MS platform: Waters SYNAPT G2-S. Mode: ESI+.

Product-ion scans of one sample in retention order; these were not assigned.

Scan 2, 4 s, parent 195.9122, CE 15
118.921, 516; 136.932, 678; 138.966, 551; 162.980, 999

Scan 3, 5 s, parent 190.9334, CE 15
107.051, 555; 114.078, 145; 132.904, 999; 132.908, 268; 134.890, 149; 150.914, 188; 151.911, 357

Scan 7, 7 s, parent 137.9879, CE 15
108.489, 999; 124.480, 606

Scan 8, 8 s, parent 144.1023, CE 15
144.101, 999

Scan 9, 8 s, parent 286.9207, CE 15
111.954, 103; 166.928, 51; 192.873, 103; 209.835, 54; 209.873, 999; 210.178, 51; 210.875, 95; 211.868, 74; 213.898, 48; 218.851, 57; 227.883, 453; 228.886, 83; 229.887, 52; 232.859, 60

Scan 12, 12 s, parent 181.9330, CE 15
137.011, 851; 163.064, 814; 169.816, 999; 177.901, 851

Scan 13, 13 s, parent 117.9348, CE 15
118.086, 999

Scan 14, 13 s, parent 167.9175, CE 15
166.738, 999

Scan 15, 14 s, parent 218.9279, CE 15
118.919, 999; 118.927, 633; 119.970, 404; 120.925, 319; 128.060, 425; 130.912, 404; 131.917, 446; 132.906, 680; 133.911, 297; 133.915, 320; 136.021, 361; 151.922, 978; 165.071, 531; 179.990, 361

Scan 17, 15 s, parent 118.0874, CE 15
111.244, 999

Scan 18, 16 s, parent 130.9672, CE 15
116.933, 999

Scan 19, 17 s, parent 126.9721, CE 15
127.039, 999

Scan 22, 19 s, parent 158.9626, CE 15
117.073, 254; 118.043, 999; 138.220, 254; 157.232, 576

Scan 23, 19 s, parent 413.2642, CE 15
233.830, 387; 249.833, 621; 261.825, 999; 264.794, 262; 267.850, 275; 281.799, 262; 285.823, 325; 293.833, 362; 310.805, 300; 310.863, 287; 311.793, 262; 311.839, 500; 320.811, 250; 355.770, 549

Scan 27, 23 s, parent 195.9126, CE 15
118.921, 999; 123.083, 297; 138.955, 178; 152.905, 495; 184.836, 195

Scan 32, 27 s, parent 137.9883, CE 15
138.324, 999

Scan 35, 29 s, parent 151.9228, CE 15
139.208, 999

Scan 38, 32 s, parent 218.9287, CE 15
108.962, 999; 110.963, 242; 126.973, 211; 128.975, 535; 136.930, 227; 138.973, 296; 139.004, 221; 140.912, 202; 154.972, 297; 156.967, 254; 161.984, 281; 182.964, 804; 183.966, 526; 201.976, 205

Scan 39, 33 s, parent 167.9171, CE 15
108.964, 810; 111.006, 540; 111.894, 594; 112.923, 638; 126.050, 702; 126.061, 999; 130.972, 756; 147.028, 378

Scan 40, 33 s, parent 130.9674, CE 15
112.920, 774; 116.993, 999; 127.949, 788

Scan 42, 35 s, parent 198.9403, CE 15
100.942, 557; 104.006, 466; 108.961, 884; 108.966, 657; 109.962, 440; 110.962, 414; 112.925, 999; 118.966, 399; 126.977, 430; 138.975, 398; 140.916, 531; 144.985, 531; 145.984, 388; 158.928, 557

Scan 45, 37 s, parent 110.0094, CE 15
109.073, 999; 110.074, 809

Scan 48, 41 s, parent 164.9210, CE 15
123.056, 692; 124.085, 999

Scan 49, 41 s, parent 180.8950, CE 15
110.061, 999; 159.173, 424

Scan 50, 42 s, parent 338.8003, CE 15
114.064, 418; 114.068, 266; 138.055, 999; 167.086, 122; 180.893, 220; 180.905, 155; 181.036, 204; 195.980, 147; 196.865, 138; 196.872, 163; 211.071, 130; 219.993, 155; 255.170, 163; 284.088, 130

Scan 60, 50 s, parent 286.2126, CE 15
114.056, 283; 121.070, 307; 125.022, 999; 144.100, 367; 144.105, 561; 146.058, 299; 152.058, 362; 153.066, 291; 171.207, 291; 173.094, 275; 176.033, 346; 210.051, 448; 226.121, 448; 226.142, 401

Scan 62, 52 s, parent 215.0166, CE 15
112.078, 187; 113.965, 58; 114.064, 58; 118.922, 108; 134.896, 47; 136.932, 53; 139.003, 999; 152.070, 99; 152.886, 64; 156.105, 70; 171.108, 44; 174.095, 55; 175.118, 55; 200.107, 50

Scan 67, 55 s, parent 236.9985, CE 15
110.059, 448; 118.053, 551; 118.925, 500; 119.075, 792; 130.066, 551; 132.989, 706; 147.074, 517; 149.034, 448; 166.097, 568; 172.892, 481; 174.053, 999; 174.095, 689; 178.100, 706; 192.102, 534

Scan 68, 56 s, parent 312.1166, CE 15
119.998, 246; 132.034, 364; 141.936, 188; 169.078, 194; 197.087, 364; 197.093, 677; 213.043, 301; 213.049, 999; 234.115, 176; 269.075, 212; 296.066, 235; 296.096, 176; 307.739, 182; 312.115, 640

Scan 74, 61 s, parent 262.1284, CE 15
119.051, 550; 136.078, 999; 137.096, 224; 140.104, 275; 146.027, 290; 148.049, 274; 154.049, 282; 165.873, 340; 174.905, 500; 205.072, 304; 216.035, 219; 217.108, 261; 218.067, 282; 262.131, 594
